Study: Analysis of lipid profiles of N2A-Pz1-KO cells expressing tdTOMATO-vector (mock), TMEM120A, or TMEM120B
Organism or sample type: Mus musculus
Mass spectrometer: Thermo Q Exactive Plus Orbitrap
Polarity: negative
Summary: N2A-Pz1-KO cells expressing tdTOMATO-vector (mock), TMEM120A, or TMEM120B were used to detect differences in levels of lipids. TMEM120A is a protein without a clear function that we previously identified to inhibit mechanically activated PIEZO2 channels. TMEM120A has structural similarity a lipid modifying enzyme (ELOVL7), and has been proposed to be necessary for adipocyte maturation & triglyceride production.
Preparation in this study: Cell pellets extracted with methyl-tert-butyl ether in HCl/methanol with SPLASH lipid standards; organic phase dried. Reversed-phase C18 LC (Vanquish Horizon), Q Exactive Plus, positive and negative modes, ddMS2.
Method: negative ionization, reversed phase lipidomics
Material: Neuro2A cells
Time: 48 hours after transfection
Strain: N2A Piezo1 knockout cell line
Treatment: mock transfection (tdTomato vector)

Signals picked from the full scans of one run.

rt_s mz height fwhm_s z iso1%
867 756.5943 1.5e6 13 - -
867 687.5796 1.0e6 16 1 47
867 780.5935 4.6e5 12 - -
868 395.3894 5.7e6 10 1 28
869 421.4051 1.2e6 10 - -
869 772.5891 1.2e6 13 1 48
869 757.5975 7.4e5 13 - -
869 655.5630 4.6e5 11 1 37
870 900.6727 2.4e6 13 1 58
870 627.5209 1.8e6 10 1 37
870 422.4084 3.8e5 11 - -
870 956.6615 3.6e5 13 - -
871 679.6092 6.3e5 11 - -
872 678.6059 1.5e6 11 - -
872 798.6045 6.8e5 12 1 53
873 859.6947 5.4e5 15 - -
873 653.5363 5.7e6 10 1 44
873 727.5741 5.2e5 15 - -
873 479.4833 5.2e5 14 - -
873 713.5949 4.1e5 12 1 45
873 707.5957 3.8e5 11 - -
874 704.6211 1.8e6 10 1 46
874 491.4833 6.5e5 12 1 38
874 629.4921 4.2e5 11 1 53
874 681.5803 4.1e5 11 - -
874 697.5442 4.6e5 11 1 47
875 655.5427 5.3e5 10 - -
875 493.4988 1.2e6 12 1 36
876 834.6616 2.1e6 13 1 55
876 656.5107 3.9e5 10 - -
876 679.5536 4.2e6 12 1 45
876 732.5935 4.3e5 12 - -
879 703.5532 4.3e6 10 1 44
879 681.5600 4.8e5 11 1 20
879 860.6788 3.0e6 13 1 50
879 758.6097 2.9e6 12 1 49
879 870.7075 1.1e6 10 1 41
879 692.6214 4.1e5 13 - -
879 409.4051 3.7e5 12 1 34
880 873.7101 3.8e6 13 1 60
880 566.5520 6.3e5 10 1 43
880 596.5632 4.2e5 10 1 42
881 1027.6046 8.6e5 10 1 53
881 729.5684 3.8e5 12 - -
881 651.6047 3.8e5 11 - -
882 596.5817 3.0e6 11 1 22
883 598.5528 5.3e5 10 1 38
883 595.5783 7.5e6 11 - -
883 877.6754 4.0e5 12 - -
884 529.4624 8.2e6 11 1 40
884 656.5755 4.6e5 9 1 44
884 680.6216 3.3e6 10 1 51
884 902.6885 2.9e6 13 1 58
884 886.6938 3.9e5 14 1 51
885 715.6105 1.2e6 14 1 45
885 531.4690 6.4e5 11 - -
885 784.6252 5.3e5 11 - -
886 928.7037 1.6e6 14 1 57
887 800.6199 6.6e5 13 1 54
888 706.6368 7.2e6 11 1 48
888 709.6112 1.4e6 10 1 51
888 683.5960 1.1e6 11 1 34
888 682.5926 8.7e5 10 - -
889 705.5692 2.1e6 11 1 49
889 655.5520 1.9e6 10 1 44
889 423.4208 1.6e6 10 1 29
889 850.6369 6.8e5 12 1 62
889 768.6539 4.1e5 10 1 64
889 449.4364 1.4e6 10 1 32
891 527.4468 1.9e6 12 1 44
891 681.5693 4.5e6 10 1 47
892 1058.6097 9.6e5 10 - -
893 955.6437 1.1e6 10 - -
893 694.6371 8.3e5 12 1 50
893 1155.6288 4.2e5 10 1 56
894 1055.6352 3.7e6 11 1 56
894 888.7095 9.5e5 14 - -
894 862.6947 8.3e5 13 1 56
894 1059.6129 5.0e5 11 1 27
894 657.5233 3.7e5 11 - -
894 1071.6325 1.1e6 11 1 54
894 535.5456 8.6e5 13 1 38
894 786.6407 8.0e5 11 1 50
894 956.6468 5.7e5 11 - -
895 521.5301 4.7e5 13 1 41
895 533.5300 3.8e5 12 1 43
897 707.5847 2.1e6 11 1 52
897 594.5831 1.9e6 11 1 33
897 626.6194 5.3e5 11 - -
897 599.5652 6.6e5 11 - -
897 686.6297 5.1e5 10 1 28
897 889.7129 5.1e5 15 - -
898 905.7077 7.0e5 14 - -
898 609.5947 6.6e5 11 1 39
899 623.6101 3.7e7 11 1 44
899 626.5842 2.0e6 10 1 41
899 904.7044 1.2e6 15 - -
900 708.6524 8.7e6 11 1 50
900 930.7193 3.0e6 14 - -
900 685.6268 1.1e6 11 - -
900 684.6083 9.6e5 11 1 52
900 828.6506 6.9e5 13 1 55
900 770.6697 5.7e5 11 1 47
902 711.6268 1.6e6 11 1 49
902 931.7226 1.8e6 15 - -
903 956.7371 6.6e5 16 1 59
904 683.5850 9.2e5 10 1 47
906 709.6002 1.0e6 11 1 53
907 451.4521 5.6e5 10 1 33
908 477.4677 2.9e6 10 1 36
911 890.7256 3.6e5 15 1 63
912 577.5930 7.3e5 12 1 44
912 563.5775 3.7e5 13 1 46
912 575.5774 4.1e5 13 1 38
912 651.6410 3.6e5 10 1 53
914 795.6321 8.5e5 11 - -
914 932.7308 6.4e5 28 1 57
915 735.6122 5.4e5 17 1 59
916 796.6355 4.9e5 11 - -
917 287.9942 7.1e5 503 - -
918 958.7528 1.1e6 15 1 60
919 711.6156 6.0e5 10 1 51
920 737.6312 9.3e5 11 1 49
923 505.4989 3.3e6 10 1 39
924 763.6486 3.7e5 11 1 52
926 619.6404 5.0e5 13 1 44
926 650.6459 4.7e5 10 1 42
931 986.7837 4.6e5 17 - -
933 739.6468 1.2e6 10 1 49
935 765.6642 8.9e5 11 1 56
940 533.5300 6.6e5 10 1 40
950 767.6799 5.8e5 11 1 54
952 793.6952 3.7e5 11 1 61
976 965.8070 4.1e5 12 1 65
1048 343.0877 6.1e5 412 - -
1050 265.0482 1.3e6 332 1 17
1050 288.0306 4.2e5 493 - -
1050 242.1763 3.9e5 349 - -
1052 206.0071 1.9e6 326 1 8
1168 204.0359 5.0e5 382 - -
1203 365.2672 5.5e5 381 - -
1248 337.2360 6.2e5 380 - -
1255 285.0356 1.1e6 336 - -
1295 203.0327 4.7e6 394 - -
1329 449.0418 4.9e5 21 1 18
1329 367.0386 7.1e5 275 - -
1329 362.9817 4.1e5 16 - -
1329 531.0446 3.8e5 14 - -
1330 280.9787 3.7e5 20 1 8
1330 390.0006 3.6e5 21 - -
1333 373.0105 1.1e6 11 - -
1333 455.0136 8.6e5 11 1 12
1333 619.0200 6.0e5 9 1 16
1333 701.0241 4.5e5 10 1 22
1334 633.0355 1.7e6 9 1 19
1335 305.0231 1.3e7 10 1 9
1335 387.0261 8.0e6 9 1 11
1335 469.0292 4.4e6 9 1 13
1335 551.0318 2.8e6 9 1 15
1335 715.0396 1.2e6 9 1 18
1335 291.0075 1.1e6 11 1 8
1335 537.0163 7.9e5 10 - -
1335 797.0438 4.6e5 9 1 22
1335 447.0347 3.6e5 11 1 20
1336 223.0201 8.9e6 11 1 7
1336 320.9969 8.2e5 9 1 12
1336 485.0031 6.0e5 8 1 14
1336 567.0063 4.3e5 8 1 19
1336 403.0001 7.9e5 8 1 11
1336 365.0316 4.8e5 12 1 12
1337 283.0286 8.7e5 17 1 10
1337 381.0094 3.8e5 5 - -
1356 203.0232 3.8e5 29 - -
1357 201.0257 2.4e6 31 1 7
